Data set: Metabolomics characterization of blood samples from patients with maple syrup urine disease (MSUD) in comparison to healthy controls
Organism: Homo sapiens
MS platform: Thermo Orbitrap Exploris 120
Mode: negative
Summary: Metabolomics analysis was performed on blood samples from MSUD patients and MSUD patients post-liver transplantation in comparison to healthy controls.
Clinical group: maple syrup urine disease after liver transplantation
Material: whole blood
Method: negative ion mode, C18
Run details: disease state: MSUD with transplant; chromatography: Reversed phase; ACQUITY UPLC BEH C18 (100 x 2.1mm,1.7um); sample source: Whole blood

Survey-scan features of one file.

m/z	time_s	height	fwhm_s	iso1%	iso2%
498.184	98	1.1e5	3	43	-
474.155	98	9.6e4	3	26	73
595.699	98	9.4e4	3	-	-
462.153	98	9.4e4	2	47	-
423.152	98	8.3e4	2	-	-
588.727	98	8.2e4	2	67	-
182.046	98	8.2e4	5	-	-
596.707	98	7.5e4	3	-	-
178.051	98	3.6e5	2	-	-
411.139	98	1.9e5	2	30	-
228.981	98	1.9e5	3	-	-
478.186	98	1.9e5	2	19	-
489.179	98	1.7e5	4	65	-
160.044	98	1.4e5	2	-	-
488.171	98	1.3e5	4	42	-
245.139	98	9.5e4	2	-	-
940.431	98	7.9e4	2	45	-
609.696	98	6.9e4	3	50	-
616.722	98	6.0e4	3	87	-
397.142	98	1.7e5	2	46	-
306.016	98	1.2e5	3	-	-
941.100	98	8.8e4	2	-	-
608.725	98	8.4e4	3	72	-
477.160	98	8.3e4	3	69	-
375.166	98	6.5e4	2	-	-
372.143	98	5.9e4	2	-	-
406.165	99	2.1e5	1	-	-
159.103	99	1.9e5	2	-	-
305.018	99	1.2e5	2	-	-
714.292	99	9.2e4	4	34	-
689.355	99	9.1e4	2	84	-
428.077	99	8.5e4	2	-	-
271.119	99	7.5e4	4	-	-
229.108	99	7.3e4	4	-	-
172.098	99	6.1e4	3	-	-
607.717	99	5.9e4	4	-	-
391.151	99	2.8e5	1	31	-
306.077	99	2.2e5	10	-	-
587.702	99	1.6e5	3	67	-
380.042	99	1.4e5	2	-	-
